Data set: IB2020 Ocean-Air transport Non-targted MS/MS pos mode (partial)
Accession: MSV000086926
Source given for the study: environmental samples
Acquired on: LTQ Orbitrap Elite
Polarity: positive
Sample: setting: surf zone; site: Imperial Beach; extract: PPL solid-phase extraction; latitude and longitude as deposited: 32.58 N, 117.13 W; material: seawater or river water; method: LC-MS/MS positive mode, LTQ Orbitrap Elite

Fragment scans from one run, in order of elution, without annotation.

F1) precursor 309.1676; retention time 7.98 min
Major (above 50% of base peak): [309.168]
Moderate (10-50%): [291.158]
Minor (below 10%): [273.146,263.162,253.105,249.109,245.153,207.101,127.075,126.021]

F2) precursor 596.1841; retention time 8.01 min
Major (above 50% of base peak): [309.241]
Moderate (10-50%): [327.251,278.247,235.205,217.194]
Minor (below 10%): [455.163,271.226,216.062,155.010,62.060]

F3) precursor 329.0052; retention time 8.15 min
Major (above 50% of base peak): [98.984]
Moderate (10-50%): [174.992]
Minor (below 10%): [311.199,311.163,293.133,283.168,269.152,176.989,158.116,116.994]

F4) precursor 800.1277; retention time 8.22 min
Major (above 50% of base peak): [508.325]
Moderate (10-50%): [510.339,490.316,184.073]
Minor (below 10%): [636.223,438.281,385.248,290.158,236.149,104.106]

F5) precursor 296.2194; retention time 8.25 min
Major (above 50% of base peak): [296.217]
Moderate (10-50%): [92.025]
Minor (below 10%): [277.264,227.070,221.117,204.906,117.053,99.875,84.966,64.047]

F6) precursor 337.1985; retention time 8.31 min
Major (above 50% of base peak): [337.198]
Minor (below 10%): [309.182,301.141,291.173,291.135,245.153,227.105,213.127,203.105,133.101]

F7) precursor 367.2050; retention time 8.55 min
Major (above 50% of base peak): [367.206]
Minor (below 10%): [359.999,349.217,349.179,349.145,331.189,331.151,329.095,307.169,185.133]

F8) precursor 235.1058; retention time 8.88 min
Major (above 50% of base peak): [235.106,151.039]
Moderate (10-50%): [111.053]
Minor (below 10%): [152.042]

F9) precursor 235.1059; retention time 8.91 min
Major (above 50% of base peak): [235.105]
Moderate (10-50%): [151.038,111.053]
Minor (below 10%): [152.042]

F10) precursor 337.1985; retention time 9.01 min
Major (above 50% of base peak): [337.199]
Minor (below 10%): [295.169,277.122,239.107,235.133,199.148,163.113,123.081,109.064,95.085]

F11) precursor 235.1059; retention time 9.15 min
Major (above 50% of base peak): [235.106]
Moderate (10-50%): [217.122,151.038,111.053]
Minor (below 10%): [217.159,189.127,179.070,175.111,175.075,147.080]

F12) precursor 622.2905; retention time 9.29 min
Major (above 50% of base peak): [524.311]
Moderate (10-50%): [604.276,506.301]
Minor (below 10%): [586.264,578.403,518.381,488.287,432.264,184.072,156.101]

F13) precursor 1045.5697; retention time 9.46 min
Major (above 50% of base peak): [1013.537]
Moderate (10-50%): [995.503,184.073]
Minor (below 10%): [771.420,674.573,603.908,332.925,230.883,128.904,75.987]

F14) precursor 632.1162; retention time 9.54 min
Major (above 50% of base peak): [327.207]
Moderate (10-50%): [329.224,184.073]
Minor (below 10%): [568.019,393.990,385.675,229.982,190.071,108.122,104.107]

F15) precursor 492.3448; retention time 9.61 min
Major (above 50% of base peak): [492.343,456.367]
Moderate (10-50%): [457.370,353.304]
Minor (below 10%): [354.307,254.115,200.128,100.112,97.064]

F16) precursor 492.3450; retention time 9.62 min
Major (above 50% of base peak): [492.343,456.367]
Moderate (10-50%): [353.304]
Minor (below 10%): [457.370,254.115,200.127,100.111,97.064]

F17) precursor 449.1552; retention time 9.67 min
Major (above 50% of base peak): [444.149,426.138,421.133]
Moderate (10-50%): [449.150,408.126,403.121]
Minor (below 10%): [431.251,413.230,383.097,365.085]

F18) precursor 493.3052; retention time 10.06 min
Major (above 50% of base peak): [457.325]
Moderate (10-50%): [493.298,457.370,254.114]
Minor (below 10%): [456.368,255.118,144.101]

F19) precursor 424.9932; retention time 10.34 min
Major (above 50% of base peak): [424.992]
Minor (below 10%): [409.969,407.292,382.943,328.063,326.064,247.146,133.100,107.085,95.085]

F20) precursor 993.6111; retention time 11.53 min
Major (above 50% of base peak): [993.606]
Moderate (10-50%): [681.379,535.320,481.274,313.236]
Minor (below 10%): [881.466,736.428,735.416,482.277,201.113]

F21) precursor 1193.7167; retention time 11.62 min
Major (above 50% of base peak): [1193.712]
Moderate (10-50%): [1006.325,735.409,681.367,535.314,481.272,313.235,248.754,201.111]
Minor (below 10%): [214.835]

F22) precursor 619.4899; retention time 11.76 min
Major (above 50% of base peak): [619.495]
Moderate (10-50%): [339.176]
Minor (below 10%): [489.349,373.071,323.293,293.695,268.041,211.975,138.962,93.968]

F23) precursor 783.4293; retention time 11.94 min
Major (above 50% of base peak): [555.218]
Moderate (10-50%): [783.426,556.221,270.985]
Minor (below 10%): [453.278,329.027,288.995,273.179]

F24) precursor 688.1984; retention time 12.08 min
Major (above 50% of base peak): [361.025]
Moderate (10-50%): [363.021,362.024,360.027,359.025,357.065,241.091,239.094,167.055,91.057]

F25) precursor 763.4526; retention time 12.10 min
Major (above 50% of base peak): [537.437,535.431,325.234]
Moderate (10-50%): [536.435,327.240,326.236]
Minor (below 10%): [307.224,285.241,249.003,149.021]

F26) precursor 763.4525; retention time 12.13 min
Major (above 50% of base peak): [537.437,535.430,325.233]
Moderate (10-50%): [536.434,327.240,326.237]
Minor (below 10%): [286.246,285.242,249.004,230.994]

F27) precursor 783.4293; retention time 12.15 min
Major (above 50% of base peak): [555.219]
Moderate (10-50%): [783.426,556.222,273.179,270.985]
Minor (below 10%): [557.220,329.027,288.995]

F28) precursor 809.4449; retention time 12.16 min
Major (above 50% of base peak): [809.440,581.234,555.218]
Moderate (10-50%): [270.984]
Minor (below 10%): [582.231,556.217,329.026,299.194,288.995,273.179]

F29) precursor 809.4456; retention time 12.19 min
Major (above 50% of base peak): [809.441,581.234,555.219]
Moderate (10-50%): [329.026,270.985]
Minor (below 10%): [582.236,556.221,299.195,288.994,273.180]

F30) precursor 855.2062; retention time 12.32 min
Major (above 50% of base peak): [855.208]
Moderate (10-50%): [629.412,338.196,227.201]
Minor (below 10%): [634.424,618.835,371.220,343.662,216.957,163.058]

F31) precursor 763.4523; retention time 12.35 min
Major (above 50% of base peak): [537.437,535.430,325.233]
Moderate (10-50%): [536.434,327.239,326.237,285.240]
Minor (below 10%): [553.241,286.244,249.002]

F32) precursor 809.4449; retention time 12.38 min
Major (above 50% of base peak): [809.441,581.234,555.218]
Moderate (10-50%): [299.195,270.984]
Minor (below 10%): [582.230,556.216,329.026,288.994,273.180]

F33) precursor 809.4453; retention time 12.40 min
Major (above 50% of base peak): [809.442,581.234,555.218]
Moderate (10-50%): [329.026,299.194,270.985]
Minor (below 10%): [582.232,556.216,288.994,273.178]

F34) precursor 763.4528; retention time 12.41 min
Major (above 50% of base peak): [537.438,535.431,325.233]
Moderate (10-50%): [536.434,327.239,326.237,285.243]
Minor (below 10%): [308.227,307.224,195.003]

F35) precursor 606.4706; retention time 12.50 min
Major (above 50% of base peak): [606.476,348.249]
Moderate (10-50%): [334.238]
Minor (below 10%): [480.419,436.685,413.130,118.009,90.009,85.076,62.022]

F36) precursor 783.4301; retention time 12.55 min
Major (above 50% of base peak): [555.218]
Moderate (10-50%): [783.426,556.222,270.985]
Minor (below 10%): [453.281,329.026,273.179]

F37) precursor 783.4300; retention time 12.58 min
Major (above 50% of base peak): [555.218]
Moderate (10-50%): [783.426,556.222,270.985]
Minor (below 10%): [329.026,288.995,273.179]

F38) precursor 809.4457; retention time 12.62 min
Major (above 50% of base peak): [809.443,581.235,555.219]
Moderate (10-50%): [270.985]
Minor (below 10%): [334.769,329.028,299.195,273.179,220.755,190.813]

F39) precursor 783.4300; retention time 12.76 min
Major (above 50% of base peak): [555.219]
Moderate (10-50%): [783.426,556.222]
Minor (below 10%): [329.027,286.243,285.242,273.179,270.985]

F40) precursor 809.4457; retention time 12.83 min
Major (above 50% of base peak): [809.442,581.234,555.219]
Moderate (10-50%): [299.195,270.985]
Minor (below 10%): [582.239,556.224,329.027,288.995,273.178]

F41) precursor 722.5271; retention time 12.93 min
Major (above 50% of base peak): [537.310]
Moderate (10-50%): [607.388,467.232]
Minor (below 10%): [677.464,397.156]

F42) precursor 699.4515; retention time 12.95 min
Major (above 50% of base peak): [699.449]

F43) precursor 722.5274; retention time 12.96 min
Major (above 50% of base peak): [537.311]
Moderate (10-50%): [607.388,467.232]
Minor (below 10%): [677.461,397.272,397.158]

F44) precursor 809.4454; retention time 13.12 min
Major (above 50% of base peak): [809.443,581.234,555.219]
Moderate (10-50%): [329.025,299.195,273.179,270.985]
Minor (below 10%): [288.994,244.943,230.994]

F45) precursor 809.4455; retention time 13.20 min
Major (above 50% of base peak): [809.441,581.234,555.219]
Moderate (10-50%): [299.195,270.985]
Minor (below 10%): [364.657,329.028,273.181,167.993,141.847]

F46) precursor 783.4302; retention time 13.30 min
Major (above 50% of base peak): [555.219]
Moderate (10-50%): [783.428,270.985]
Minor (below 10%): [557.411,329.027,288.995,273.179]

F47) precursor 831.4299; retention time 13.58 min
Major (above 50% of base peak): [831.426,603.219,555.219]
Moderate (10-50%): [329.025,321.179,270.985]
Minor (below 10%): [579.205,288.995,273.178,263.072]

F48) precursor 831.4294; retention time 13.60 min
Major (above 50% of base peak): [831.425,603.218,555.218]
Moderate (10-50%): [329.025,321.178,270.985]
Minor (below 10%): [603.358,323.040,288.996,273.178]

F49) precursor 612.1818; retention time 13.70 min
Major (above 50% of base peak): [357.067,355.069,239.094]
Moderate (10-50%): [356.069,301.058,299.061,285.008,241.091,167.055,91.057]

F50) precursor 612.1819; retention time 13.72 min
Major (above 50% of base peak): [357.066,355.068,239.094]
Moderate (10-50%): [420.991,356.069,301.058,299.060,241.091,167.055,91.057]

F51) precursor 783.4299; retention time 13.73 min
Major (above 50% of base peak): [555.219]
Moderate (10-50%): [783.427,270.985]
Minor (below 10%): [557.414,521.663,329.029,307.224,288.997,273.179]

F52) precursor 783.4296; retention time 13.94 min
Major (above 50% of base peak): [555.218]
Moderate (10-50%): [783.427,270.985]
Minor (below 10%): [557.409,329.027,285.242,273.179,197.866,195.003,194.834]

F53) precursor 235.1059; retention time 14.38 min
Major (above 50% of base peak): [235.106]
Moderate (10-50%): [151.038,111.053]
Minor (below 10%): [217.120,217.085,211.927,189.091,179.107,175.112,175.075]

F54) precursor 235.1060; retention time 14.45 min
Major (above 50% of base peak): [235.105]
Moderate (10-50%): [151.039,111.053]
Minor (below 10%): [217.122,217.085,189.127,189.090,175.111,175.075,131.974]

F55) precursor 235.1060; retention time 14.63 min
Major (above 50% of base peak): [235.105,151.038]
Moderate (10-50%): [111.053]
Minor (below 10%): [217.121,217.085,189.127,189.089,175.111,175.074,161.095]

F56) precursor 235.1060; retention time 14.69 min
Major (above 50% of base peak): [235.105]
Moderate (10-50%): [151.038,111.053]
Minor (below 10%): [217.121,217.085,193.085,179.105,179.070,175.110,175.074]

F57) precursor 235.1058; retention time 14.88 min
Major (above 50% of base peak): [235.105,151.038]
Moderate (10-50%): [111.053]
Minor (below 10%): [217.121,217.085,207.102,189.127,179.106,175.112,175.074]

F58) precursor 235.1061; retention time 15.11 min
Major (above 50% of base peak): [235.106,151.038]
Moderate (10-50%): [111.053]
Minor (below 10%): [217.121,217.086,207.101,189.128,189.091,175.076,161.096]
